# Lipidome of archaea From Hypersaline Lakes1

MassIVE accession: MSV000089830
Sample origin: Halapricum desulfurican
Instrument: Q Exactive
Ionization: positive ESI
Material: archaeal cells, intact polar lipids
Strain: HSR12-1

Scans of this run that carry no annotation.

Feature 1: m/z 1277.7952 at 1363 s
strong (>30%): 98.9847 173.0212 317.0632 397.0201 479.1161
medium (5-30%): 109.0290 127.0389 155.0104 186.0219 186.0386 225.0164 243.0276 281.0403 299.0525 322.9833 325.6862 559.0706 711.7798
weak (<5%): 232.8008 328.1836

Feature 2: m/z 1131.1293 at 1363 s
strong (>30%): 282.2774 310.3075 565.5675 566.5707
medium (5-30%): 98.9848 173.0213 225.0162 281.2949 283.2828 299.3054 300.3081 309.3254 311.3122 317.0628 327.3372 328.3408 479.1166
weak (<5%): 109.0289 132.1085 184.9050 184.9214 184.9620 362.8775 394.3679 567.4845 638.4972 639.7954 710.6423 737.9111 756.9445

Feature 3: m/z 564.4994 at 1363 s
strong (>30%): 281.2955 282.2791 299.3060 309.3267 310.3106 327.3370
medium (5-30%): 165.0550
weak (<5%): 61.0768 129.8281 184.9509 184.9677 185.1387 196.9058 309.3616 435.3498 443.2721 547.5575

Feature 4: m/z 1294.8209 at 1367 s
strong (>30%): 98.9847 173.0213 317.0635 397.0201 479.1177
medium (5-30%): 109.0288 127.0390 155.0105 184.9819 184.9979 225.0160 243.0266 281.0422 299.0524 322.9833 519.7658 559.0782
weak (<5%): 599.1373 985.5356

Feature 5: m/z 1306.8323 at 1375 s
strong (>30%): 169.0263 187.0369 248.9929 393.0354 411.0455 573.0989
medium (5-30%): 109.0290 112.9999 127.0389 185.1411 185.1579 185.1812 230.9825 234.9780 267.0020 281.0430 375.0232 423.0880 497.9683 711.7279 869.4755 1058.8966 1174.1826 1182.5282
weak (<5%): 443.2386

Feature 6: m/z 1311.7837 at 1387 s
strong (>30%): 1311.7881
medium (5-30%): 184.9527 184.9848 185.0046 270.9745 433.0274 595.0816 638.0294 639.3079 901.7417 935.5432 1063.7933 1096.5924 1137.9884
weak (<5%): 272.1658 289.9377 292.1001 356.9854 397.3436 436.5355 655.6017 896.9689

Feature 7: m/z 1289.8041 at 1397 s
strong (>30%): 169.0263 187.0369 248.9925 393.0347 411.0465
medium (5-30%): 109.0288 113.0003 155.0101 187.7846 187.8011 230.9820 234.9766 267.0028 281.0426 308.9396 357.0145 375.0243 573.0977 763.3822 1055.1440 1074.5063
weak (<5%): 98.9844 372.1084 442.8676

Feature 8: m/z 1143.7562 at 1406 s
strong (>30%): 557.4021 719.4532 901.7479 1063.7965
medium (5-30%): 184.9075 541.3444
weak (<5%): 195.0309 196.8714 360.1719 595.1268 641.7458 710.8897 862.3562 1071.6366

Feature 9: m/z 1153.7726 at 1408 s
strong (>30%): 1153.7720
medium (5-30%): 837.7159 999.7689
weak (<5%): 97.1132 106.9357 176.9932 257.0420 314.2100 339.0473 375.3848 501.1030 588.8034 838.7202 962.3256 1061.7238

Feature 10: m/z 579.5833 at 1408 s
strong (>30%): 295.3096 296.2944 310.3105 313.3209 579.5837
medium (5-30%): 185.1933 185.2095 282.2791 309.3273 323.3423 324.3251 327.3377 341.3526 550.9073

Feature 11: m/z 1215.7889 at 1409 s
strong (>30%): 1215.7881
medium (5-30%): 185.1082 719.4580 873.4542 899.7261 1061.7853
weak (<5%): 87.0436 185.1274 339.0445 501.0967 519.7614 527.7708 557.3975 681.9458 973.1210

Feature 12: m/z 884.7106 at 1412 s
strong (>30%): 173.0211 247.0579
medium (5-30%): 98.9847
weak (<5%): 82.0504 155.0105 184.9322 184.9529 325.8243 359.8854 444.8640 467.4494 689.2228

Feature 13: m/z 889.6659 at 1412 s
strong (>30%): 269.0398 889.6658
medium (5-30%): 176.9923 184.8713 195.0036 547.3342 611.3655
weak (<5%): 164.8486 184.8534 352.0541 434.4304 517.6003 578.4066 710.5303

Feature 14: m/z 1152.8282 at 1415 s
strong (>30%): 98.9846 173.0210 317.0633 318.0663 319.0681 837.7174 999.7672
medium (5-30%): 109.0293 155.0113 157.0159 175.0266 176.9925 184.9063 222.0460 225.0171 227.0217 243.0285 257.0426 299.0557 320.0730 339.0495 479.1208 480.1222 481.1261 482.1247 493.1065 501.1024 528.6644 558.6786 710.5651 1061.7206 1079.7563
weak (<5%): 82.0713 191.7694 204.9368 281.0427

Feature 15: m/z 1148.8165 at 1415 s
strong (>30%): 173.0212 317.0634 479.1161
medium (5-30%): 98.9846 109.0288 155.0105 225.0159 243.0265 281.0421 299.0528
weak (<5%): 81.0339 85.0290 127.0392 145.0497 183.0055 186.0299 197.0206 207.0054 263.0312 335.0731 443.0966

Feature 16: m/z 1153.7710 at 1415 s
strong (>30%): 1153.7720
medium (5-30%): 837.7150 999.7690
weak (<5%): 176.9929 339.0439 501.0983 838.7209 879.7292 981.7536 1000.7766 1061.7251

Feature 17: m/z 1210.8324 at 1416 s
strong (>30%): 173.0212 317.0634 479.1165
medium (5-30%): 98.9846 109.0288 155.0105 225.0160 243.0266 281.0422 299.0529 689.4255
weak (<5%): 85.0291 127.0391 183.0054 197.0210 263.0316 335.0728 443.0962 851.4815

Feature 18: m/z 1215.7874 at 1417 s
strong (>30%): 1215.7880
medium (5-30%): 557.4020 719.4551 873.4574 899.7299 1061.7831
weak (<5%): 176.9933 185.0892 185.1037 185.1235 204.1239 226.1272 233.9357 339.0480 362.8029 364.0184 501.0995 551.2361 653.8713 781.4177 900.7338 1123.7354

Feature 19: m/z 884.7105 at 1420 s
strong (>30%): 173.0212 247.0578
medium (5-30%): 98.9844 185.0903
weak (<5%): 65.0219 68.9839 69.1020 84.9109 99.8562 155.0104 162.8087 163.1808 185.0752 185.1996 235.7842 253.3060

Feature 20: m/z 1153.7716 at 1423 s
strong (>30%): 1153.7725
medium (5-30%): 837.7151 999.7683
weak (<5%): 176.9930 339.0462 501.0972 838.7227 879.7291 1000.7706 1061.7223 1079.7378

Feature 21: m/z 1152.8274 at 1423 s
strong (>30%): 173.0212 317.0632 318.0660 319.0685 837.7152 999.7683
medium (5-30%): 98.9849 109.0292 155.0113 175.0253 176.9930 185.0570 225.0172 299.0527 339.0473 443.1118 480.1188 481.1252 482.1283 501.1018 614.6045 630.0239 879.7364 981.7428 1061.7294
weak (<5%): 243.0271

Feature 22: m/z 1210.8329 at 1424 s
strong (>30%): 173.0212 317.0635 479.1166
medium (5-30%): 98.9846 109.0288 155.0105 225.0161 243.0265 281.0423 299.0530
weak (<5%): 127.0391 183.0054 263.0321 335.0744 443.0937 689.4264 851.4731

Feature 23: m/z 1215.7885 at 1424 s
strong (>30%): 1215.7876
medium (5-30%): 557.4035 719.4507 873.4574 899.7324 1061.7830
weak (<5%): 176.9931 185.1649 185.1829 339.0482 501.0965 648.6443 711.8591 781.4146 1043.8141 1062.7905 1123.7535

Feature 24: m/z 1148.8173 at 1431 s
strong (>30%): 173.0212 317.0635 479.1161
medium (5-30%): 98.9846 109.0289 155.0106 225.0161 243.0266 281.0418 299.0528
weak (<5%): 81.0341 85.0292 127.0394 145.0499 183.0051 186.9816 186.9999 197.0217 207.0050 225.0376 263.0326 335.0731 443.0975

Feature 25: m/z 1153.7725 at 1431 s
strong (>30%): 1153.7726
medium (5-30%): 837.7156 999.7698
weak (<5%): 81.0903 81.9663 97.0854 176.9926 186.2044 238.9854 260.1465 282.1787 339.0477 347.0980 501.0994 806.5588 838.7292 999.9766 1000.7706 1061.7316

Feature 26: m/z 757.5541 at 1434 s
strong (>30%): 757.5530
medium (5-30%): 346.1570 383.9350 660.5287
weak (<5%): 55.0142 62.9080 175.0928 410.1207

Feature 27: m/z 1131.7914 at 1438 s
strong (>30%): 173.0213 317.0637
medium (5-30%): 98.9848 109.0288 127.0390 155.0102 225.0162 243.0278 281.0422 299.0529 343.4153 479.1165
weak (<5%): 149.8644 215.0294 263.0312 275.8954 292.9479 421.8640 436.4658 678.0689

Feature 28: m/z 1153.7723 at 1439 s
strong (>30%): 1153.7733
medium (5-30%): 837.7011 999.7726
weak (<5%): 126.1513 184.9690 184.9871 185.0104 187.0536 997.1880 1061.7424

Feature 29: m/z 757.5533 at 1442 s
strong (>30%): 757.5529
medium (5-30%): 184.9473 184.9629 227.1288 228.1310 483.3700 484.3718 552.5070
weak (<5%): 181.2119 322.9614 537.0304 722.6064

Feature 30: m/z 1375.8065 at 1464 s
strong (>30%): 187.0370 248.9925 393.0362 411.0457 573.1007
medium (5-30%): 100.9866 109.0286 113.0001 127.0389 155.0107 169.0259 171.8920 184.9832 184.9995 234.9790 267.0038 308.7804 357.0169 375.0228 537.6333 685.8998 1245.3221

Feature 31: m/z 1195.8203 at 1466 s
strong (>30%): 173.0213 317.0636
medium (5-30%): 98.9847 109.0288 127.0391 155.0106 225.0161 243.0254 281.0425 299.0519 479.1164
weak (<5%): 99.0451 183.0062 230.0524 244.9619 263.0312 279.9958 329.2642 335.0712 443.2936 458.5199 509.3990 598.4879 634.8693 638.3832 669.4073 669.5165 839.3267

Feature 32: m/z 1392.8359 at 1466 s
strong (>30%): 187.0366 248.9925 393.0338 411.0457 573.0976
medium (5-30%): 109.0289 113.0000 155.0106 169.0265 184.9606 230.9830 234.9770 267.0027 281.0419 357.0103 375.0231
weak (<5%): 98.9843 103.0723 127.0395 184.9772 263.0332 361.0064 379.0163 555.0881 955.9975

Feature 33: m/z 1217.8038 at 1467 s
strong (>30%): 1217.8041
medium (5-30%): 901.7463 1063.8062 1125.7568
weak (<5%): 184.9889 185.0056 185.0251 185.0493 192.0073 234.7768 255.1143 339.0475 348.9527 501.1028 610.3557 670.7465 673.9553 902.7477 1064.8124

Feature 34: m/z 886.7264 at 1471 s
strong (>30%): 173.0213 527.3726
medium (5-30%): 71.0865 85.1018 98.9848 128.1325 131.1098 155.0108 257.7558 360.9846 442.9697 811.9714

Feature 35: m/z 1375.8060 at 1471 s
strong (>30%): 169.0261 187.0371 248.9926 393.0356 411.0461 573.0988
medium (5-30%): 109.0290 113.0000 127.0390 184.9845 185.0005 185.0237 230.9805 267.0040 267.1963 327.2460 375.0223 710.5156 1345.3129

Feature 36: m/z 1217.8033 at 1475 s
strong (>30%): 1217.8037
medium (5-30%): 901.7466 1063.7998
weak (<5%): 176.9926 317.0633 339.0455 501.0983 739.6907 902.7532 943.7512 1064.8070 1125.7567 1143.7505 1199.7742

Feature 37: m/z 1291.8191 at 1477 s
strong (>30%): 187.0367 248.9924 393.0363 411.0442
medium (5-30%): 109.0285 113.0001 155.0106 169.0261 234.9771 267.0030 281.0424 366.9842 375.0242 573.0980 998.0081
weak (<5%): 112.9812 184.9490 1132.4258

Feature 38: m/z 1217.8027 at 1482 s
strong (>30%): 1217.8033
medium (5-30%): 901.7460 1063.7994
weak (<5%): 176.9923 265.0103 339.0450 501.0989 739.6989 902.7496 943.7650 1045.7876 1064.8009 1125.7565 1143.7731 1199.7808

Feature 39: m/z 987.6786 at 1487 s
strong (>30%): 987.6785
medium (5-30%): 187.7798 187.7967 270.9756 288.9847
weak (<5%): 200.1324 325.7794 346.0406 400.9672 457.3093 831.8566

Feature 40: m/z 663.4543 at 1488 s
strong (>30%): 495.2661 551.3291 607.3912 663.4511
medium (5-30%): 187.7746 187.7902 383.1419 439.2034
weak (<5%): 57.0708 81.9636 132.1524 331.1772 391.8177 398.8390
